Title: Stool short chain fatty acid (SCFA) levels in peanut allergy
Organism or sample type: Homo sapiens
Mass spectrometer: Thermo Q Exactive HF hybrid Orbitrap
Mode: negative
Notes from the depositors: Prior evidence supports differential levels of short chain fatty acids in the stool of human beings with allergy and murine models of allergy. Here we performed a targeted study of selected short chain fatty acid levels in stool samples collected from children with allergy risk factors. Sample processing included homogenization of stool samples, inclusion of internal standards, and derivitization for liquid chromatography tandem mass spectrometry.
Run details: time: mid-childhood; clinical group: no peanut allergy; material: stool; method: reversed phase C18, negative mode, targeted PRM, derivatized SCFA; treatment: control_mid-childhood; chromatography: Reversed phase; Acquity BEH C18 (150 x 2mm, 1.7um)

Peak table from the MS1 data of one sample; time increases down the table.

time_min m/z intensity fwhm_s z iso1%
4.08 186.892 1.8e4 7 - -
4.08 447.827 1.6e4 5 - -
4.08 168.835 1.5e4 14 - -
4.08 386.863 1.4e4 20 - -
4.08 177.940 1.3e4 7 - -
4.08 369.811 1.2e4 6 - -
4.08 154.014 1.2e4 2 - -
4.08 172.871 1.1e4 3 - -
4.08 199.921 2.5e4 18 - -
4.08 163.941 2.5e4 18 - -
4.08 150.934 1.9e4 8 - -
4.08 169.907 1.7e4 11 - -
4.08 301.824 1.6e4 7 - -
4.08 248.922 1.5e4 8 - -
4.08 295.905 1.3e4 29 - -
4.08 172.829 1.3e4 7 - -
4.08 437.831 1.2e4 4 - -
4.09 170.832 2.4e4 28 - -
4.09 225.915 2.1e4 40 - -
4.09 235.862 2.1e4 3 - -
4.09 181.931 1.9e4 15 - -
4.09 266.882 1.7e4 10 - -
4.09 408.848 1.6e4 5 - -
4.09 283.947 1.5e4 4 - -
4.09 405.877 1.2e4 6 - -
4.09 353.857 1.2e4 1 - -
4.09 455.822 1.2e4 3 - -
4.09 482.812 1.2e4 5 - -
4.09 392.870 1.8e4 14 - -
4.09 325.862 1.8e4 20 - -
4.09 367.815 1.6e4 8 - -
4.09 334.870 1.3e4 2 - -
4.09 374.847 1.2e4 2 - -
4.09 329.907 9.6e3 4 - -
4.10 398.887 2.4e4 12 - -
4.10 235.991 2.2e4 12 - -
4.11 339.911 2.3e4 2 - -
4.11 304.918 1.7e4 3 - -
4.11 305.885 1.5e4 8 - -
4.11 276.922 1.2e4 8 - -
4.11 240.062 1.1e4 3 - -
4.11 319.889 1.0e4 3 - -
4.11 223.902 2.0e4 10 - -
4.11 184.889 1.5e4 36 - -
4.11 279.902 1.3e4 8 - -
4.11 276.986 9.9e3 4 - -
4.12 282.950 1.9e4 50 - -
4.12 369.844 1.2e4 5 - -
4.12 211.097 1.1e4 6 - -
4.12 211.908 1.0e4 3 - -
4.13 259.816 2.0e4 33 - -
4.13 365.889 2.0e4 20 - -
4.13 353.857 1.6e4 4 - -
4.13 247.890 1.5e4 4 - -
4.13 426.807 1.4e4 21 - -
4.13 299.851 1.3e4 20 - -
4.13 316.887 1.1e4 2 - -
4.13 420.860 2.3e4 14 - -
4.13 267.887 2.1e4 29 - -
4.13 219.845 2.0e4 16 - -
4.13 278.853 1.9e4 12 - -
4.13 320.871 1.8e4 12 - -
4.13 204.892 1.4e4 42 - -
4.13 259.910 1.2e4 8 - -
4.13 464.879 1.2e4 15 - -
4.13 264.929 9.8e3 2 - -
4.13 228.994 9.6e3 5 - -
4.13 186.887 9.2e3 2 - -
4.13 339.910 2.4e4 5 - -
4.13 291.865 2.1e4 27 - -
4.13 410.813 2.0e4 22 - -
4.13 399.920 2.0e4 27 - -
4.13 195.907 1.6e4 14 - -
4.13 312.888 1.1e4 7 - -
4.13 213.897 1.1e4 13 - -
4.13 393.850 1.1e4 4 - -
4.14 235.861 2.1e4 5 - -
4.14 388.891 1.8e4 29 - -
4.14 283.929 1.2e4 9 - -
4.14 282.880 1.1e4 26 - -
4.14 177.844 2.4e4 15 - -
4.14 403.879 2.0e4 24 - -
4.14 321.904 1.8e4 32 - -
4.14 418.846 1.6e4 15 - -
4.14 369.861 1.6e4 22 - -
4.14 171.831 1.4e4 5 - -
4.14 417.925 1.1e4 16 - -
4.14 161.925 9.5e3 2 - -
4.15 299.991 2.1e4 4 - -
4.15 156.915 2.0e4 66 - -
4.15 165.055 1.2e4 37 - -
4.15 269.906 1.2e4 25 - -
4.15 228.963 1.2e4 1 - -
4.15 187.097 1.1e4 5 - -
4.15 172.871 9.0e3 4 - -
4.15 273.923 1.8e4 16 - -
4.15 299.841 1.3e4 31 - -
4.15 169.050 1.0e4 7 - -
4.15 163.039 9.8e3 4 - -
4.16 286.908 2.5e4 36 - -
4.16 183.913 1.4e4 2 - -
4.16 492.806 1.3e4 20 - -
4.16 200.129 1.3e4 10 - -
4.16 216.889 9.0e3 2 - -
4.16 211.830 1.8e4 27 - -
4.16 333.898 1.3e4 5 - -
4.16 247.885 1.1e4 7 - -
4.16 194.933 9.4e3 2 - -
4.17 427.859 2.4e4 27 - -
4.17 267.909 1.7e4 39 - -
4.17 213.022 9.5e3 3 - -
4.17 171.831 1.2e4 1 - -
4.17 237.924 9.4e3 10 - -
4.17 365.849 8.7e3 2 - -
4.18 369.906 1.7e4 42 - -
4.18 226.900 1.3e4 10 - -
4.18 298.942 1.1e4 15 - -
4.18 287.916 1.0e4 9 - -
4.18 246.923 8.8e3 3 - -
4.18 282.954 1.6e4 36 - -
4.18 272.890 1.1e4 50 - -
4.18 317.951 9.1e3 2 - -
4.18 190.014 1.5e4 3 - -
4.18 231.871 1.2e4 23 - -
4.18 388.801 1.1e4 3 - -
4.18 172.929 1.0e4 2 - -
4.18 185.006 1.0e4 3 - -
4.18 437.831 9.2e3 2 - -
4.18 191.867 9.0e3 1 - -
4.18 181.016 8.6e3 2 - -
4.18 237.907 8.5e3 9 - -
4.18 255.861 8.1e3 1 - -
4.19 337.889 2.2e4 27 - -
4.19 237.897 1.9e4 9 - -
4.19 171.831 1.3e4 4 - -
4.19 319.984 1.3e4 37 - -
4.19 195.927 1.2e4 4 - -
4.19 334.860 8.5e3 3 - -
4.19 421.843 7.9e3 7 - -
4.19 342.843 7.7e3 2 - -
4.19 321.943 2.0e4 24 - -
4.19 339.912 1.8e4 4 - -
4.19 351.901 1.5e4 18 - -
4.19 238.890 1.0e4 2 - -
4.19 160.913 9.9e3 6 - -
4.20 216.928 1.9e4 25 - -
4.20 207.877 1.4e4 10 - -
4.20 283.947 1.1e4 29 - -
4.20 235.861 1.9e4 10 - -
4.20 437.849 1.7e4 16 - -
4.20 154.014 1.1e4 9 - -
4.21 154.898 1.9e4 85 - -
4.21 187.888 1.6e4 20 - -
4.22 443.866 2.3e4 47 - -
4.22 235.992 1.9e4 2 - -
4.22 323.901 1.8e4 32 - -
4.22 301.934 1.8e4 35 - -
4.22 411.894 1.6e4 25 - -
4.22 359.853 1.4e4 23 - -
4.22 344.822 1.2e4 12 - -
4.22 387.876 1.1e4 32 - -
4.22 200.940 9.7e3 5 - -
4.22 186.892 9.5e3 5 - -
4.22 482.812 9.2e3 3 - -
4.22 177.940 8.7e3 7 - -
4.22 327.860 8.2e3 7 - -
4.22 224.883 7.3e3 4 - -
4.22 291.875 2.2e4 31 - -
4.22 332.897 8.2e3 3 - -
4.23 402.899 1.5e4 26 - -
4.23 249.919 1.4e4 10 - -
4.23 333.898 1.3e4 3 - -
4.23 247.885 9.7e3 5 - -
4.23 187.934 1.3e4 33 - -
4.23 230.900 1.0e4 5 - -
4.23 208.983 1.0e4 3 - -
4.23 180.912 8.8e3 4 - -
4.24 363.870 1.8e4 35 - -
4.24 353.857 1.6e4 10 - -
4.24 172.867 9.2e3 8 - -
4.24 216.889 7.4e3 3 - -
4.24 172.829 8.7e3 2 - -
4.25 154.946 1.3e4 63 - -
4.25 255.861 8.9e3 1 - -
4.25 319.116 2.3e4 5 - -
4.25 223.902 1.8e4 4 - -
4.25 383.852 1.7e4 21 - -
4.25 160.914 9.5e3 7 - -
4.25 255.922 8.7e3 4 - -
4.25 226.897 8.6e3 4 - -
4.25 395.909 8.0e3 3 - -
4.26 320.891 9.0e3 3 - -
4.26 276.922 8.9e3 1 - -
4.26 255.951 8.8e3 2 - -
4.26 332.932 8.5e3 5 - -
4.26 173.118 8.3e3 5 - -
4.26 168.947 8.2e3 5 - -
4.26 377.858 1.4e4 31 - -
4.26 355.856 1.2e4 27 - -
4.26 411.855 1.1e4 37 - -
4.26 211.097 9.8e3 4 - -
4.26 339.912 9.1e3 1 - -
4.26 181.016 9.1e3 3 - -
4.26 228.994 8.8e3 3 - -
4.26 179.980 8.6e3 2 - -
4.27 174.997 1.5e4 12 - -
4.27 190.014 1.0e4 2 - -
4.27 333.878 9.6e3 8 - -
4.27 234.934 7.8e3 2 - -
4.27 169.050 7.5e3 2 - -
4.27 244.154 9.3e3 8 - -
4.28 216.013 1.4e4 8 - -
4.28 367.815 8.9e3 2 - -
4.28 172.929 8.9e3 3 - -
4.28 363.876 7.4e3 1 - -
4.28 163.039 7.4e3 3 - -
4.28 389.892 7.3e3 2 - -
4.29 198.079 9.1e3 2 - -
4.29 179.034 8.4e3 3 - -
4.29 171.831 1.7e4 6 - -
4.29 341.906 9.5e3 9 - -
4.29 208.983 9.1e3 5 - -
4.29 211.908 8.5e3 2 - -
4.29 275.994 8.3e3 2 - -
4.30 159.964 1.5e4 31 - -
4.30 244.900 1.0e4 2 - -
4.30 292.870 8.0e3 8 - -
4.30 235.992 1.6e4 2 - -
4.30 345.864 1.2e4 37 - -
4.30 210.983 1.1e4 4 - -
4.30 172.982 1.1e4 3 - -
4.30 186.939 7.8e3 5 - -
4.31 186.887 9.9e3 5 - -
4.31 393.850 8.9e3 4 - -
4.31 191.107 7.5e3 4 - -
4.31 174.914 1.6e4 16 - -
4.31 216.909 1.5e4 27 - -
4.31 150.946 1.1e4 101 - -
4.31 259.910 9.8e3 15 - -
4.31 354.896 8.5e3 6 - -
4.31 345.902 7.3e3 1 - -
4.32 429.860 1.5e4 60 - -
4.32 333.899 1.3e4 16 - -
4.32 216.898 1.3e4 20 - -
4.32 304.918 9.9e3 2 - -
4.32 154.014 9.1e3 3 - -
4.32 255.033 9.1e3 8 - -
4.32 186.933 7.1e3 2 - -
4.32 159.981 9.4e3 4 - -
4.32 482.812 9.0e3 3 - -
4.32 204.966 8.4e3 2 - -
4.32 216.889 8.4e3 6 - -
4.32 345.894 8.2e3 2 - -
4.32 310.887 8.0e3 2 - -
4.32 171.940 7.9e3 2 - -
4.32 237.897 1.3e4 3 - -
4.32 316.875 8.9e3 5 - -
4.32 200.129 8.1e3 3 - -
4.33 166.943 1.2e4 34 - -
4.33 173.118 7.9e3 2 - -
4.33 214.107 9.1e3 3 - -
4.33 168.947 9.0e3 3 - -
4.33 215.092 8.8e3 5 - -
4.33 391.888 7.9e3 1 - -
4.33 220.924 7.5e3 3 - -
4.34 171.831 1.4e4 3 - -
4.34 247.885 8.8e3 3 - -
4.34 272.880 8.6e3 2 - -
4.34 308.890 8.0e3 3 - -
4.34 186.892 7.1e3 2 - -
4.34 365.849 6.1e3 2 - -
4.34 238.890 1.1e4 47 - -
4.34 215.905 8.9e3 3 - -
4.35 268.868 8.1e3 3 - -
4.35 377.867 2.4e4 29 - -
4.35 219.931 1.4e4 34 - -
4.35 226.900 1.4e4 13 - -
4.35 234.934 8.3e3 2 - -
4.36 189.888 8.2e3 3 - -
4.36 244.899 8.1e3 6 - -
4.36 191.930 1.1e4 3 - -
4.36 401.926 6.5e3 3 - -
4.36 171.831 1.6e4 3 - -
4.36 370.887 1.5e4 77 - -
4.36 286.912 1.3e4 26 - -
4.36 353.857 9.5e3 9 - -
4.36 255.951 8.2e3 3 - -
4.36 323.909 8.0e3 2 - -
4.36 249.942 7.3e3 6 - -
4.36 257.857 6.6e3 2 - -
4.37 405.877 1.3e4 17 - -
4.37 333.878 9.4e3 3 - -
4.37 346.802 9.3e3 2 - -
4.37 177.940 8.2e3 4 - -
4.37 268.921 7.5e3 2 - -
4.37 199.097 6.7e3 3 - -
4.37 358.810 6.9e3 4 - -
4.38 183.027 2.1e4 70 - -
4.38 283.929 1.2e4 21 - -
4.38 249.935 1.1e4 63 - -
4.38 192.890 8.1e3 15 - -
4.38 163.039 7.7e3 18 - -
4.38 235.862 1.8e4 4 - -
4.38 174.914 1.4e4 3 - -
4.39 208.837 9.9e3 8 - -
4.39 298.942 9.2e3 5 - -
4.40 237.897 1.2e4 6 - -
4.40 172.929 8.6e3 6 - -
4.40 172.829 8.6e3 7 - -
4.40 214.892 8.3e3 10 - -
4.40 239.897 1.1e4 22 - -
4.40 275.994 9.1e3 14 - -
4.40 173.118 8.1e3 4 - -
4.40 173.828 6.4e3 4 - -
4.41 194.927 1.5e4 14 - -
4.41 180.930 1.1e4 16 - -
4.41 369.922 1.1e4 17 - -
4.41 200.940 9.0e3 85 - -
4.41 191.931 8.9e3 5 - -
4.41 249.905 8.7e3 2 - -
4.41 282.937 8.5e3 3 - -
4.41 314.851 8.4e3 4 - -
4.41 281.855 8.3e3 9 - -
4.41 362.903 7.1e3 3 - -
4.41 320.904 1.9e4 62 - -
4.41 235.992 1.6e4 3 - -
4.41 174.997 1.3e4 3 - -
4.41 249.919 1.2e4 74 - -
4.41 207.985 1.1e4 2 - -
4.41 214.033 9.5e3 6 - -
4.41 325.907 8.9e3 4 - -
4.41 274.960 8.3e3 3 - -
4.41 266.910 7.6e3 7 - -
4.41 395.909 7.5e3 6 - -
4.41 161.849 6.9e3 4 - -
4.41 211.908 6.6e3 3 - -
4.41 224.883 6.2e3 2 - -
4.41 164.835 6.1e3 3 - -
4.41 332.932 7.5e3 2 - -
4.42 235.861 1.8e4 3 - -
4.42 216.013 1.6e4 15 - -
4.42 154.014 1.1e4 29 - -
4.42 171.940 7.3e3 4 - -
4.42 174.914 1.4e4 2 - -
4.42 168.948 9.0e3 1 - -
4.43 300.919 8.7e3 1 - -
4.43 310.887 8.4e3 8 - -
4.43 238.871 7.4e3 3 - -
4.43 186.939 8.1e3 18 - -
4.43 159.085 7.2e3 2 - -
4.44 305.918 1.4e4 48 - -
4.44 278.853 1.1e4 8 - -
4.44 323.909 8.7e3 10 - -
4.44 272.881 8.2e3 3 - -
4.44 222.983 7.9e3 4 - -
4.44 389.892 7.8e3 4 - -
4.44 210.937 7.5e3 4 - -
4.44 171.831 1.4e4 4 - -
4.44 249.905 8.1e3 2 - -
4.44 220.924 7.9e3 4 - -
4.45 294.915 2.5e4 114 - -
4.45 295.882 1.3e4 35 - -
4.45 181.016 9.1e3 29 - -
4.45 384.894 8.3e3 3 - -
4.45 329.839 8.3e3 9 - -
4.45 247.885 8.2e3 8 - -
4.45 250.916 8.1e3 2 - -
4.45 391.888 8.0e3 9 - -
4.45 357.858 7.5e3 3 - -
4.45 250.965 7.1e3 5 - -
4.45 196.957 6.7e3 2 - -
4.45 195.924 6.0e3 2 - -
4.45 172.830 8.8e3 23 - -
4.45 242.900 6.7e3 2 - -
4.45 306.859 6.2e3 3 - -
4.46 208.983 1.3e4 22 - -
4.46 190.014 1.1e4 2 - -
4.46 180.930 1.1e4 2 - -
4.46 172.867 9.3e3 50 - -
4.46 168.947 7.8e3 4 - -
4.46 236.936 7.2e3 2 - -
4.46 230.900 1.2e4 24 - -
4.46 417.925 8.9e3 26 - -
4.46 288.953 7.3e3 4 - -
4.46 235.862 1.8e4 2 - -
4.46 222.906 1.5e4 71 - -
4.46 174.914 1.5e4 2 - -
4.46 294.885 8.8e3 77 - -
4.46 298.943 8.7e3 6 - -
4.46 421.843 6.5e3 2 - -
4.46 215.905 6.2e3 2 - -
4.47 265.031 2.1e4 65 - -
4.47 259.014 1.5e4 54 - -
4.47 207.051 8.4e3 15 - -
4.47 316.875 8.2e3 15 - -
4.47 319.889 6.3e3 4 - -
4.47 171.831 1.5e4 3 - -
4.47 276.922 1.2e4 13 - -
4.47 395.909 9.4e3 4 - -
4.47 267.924 8.7e3 4 - -
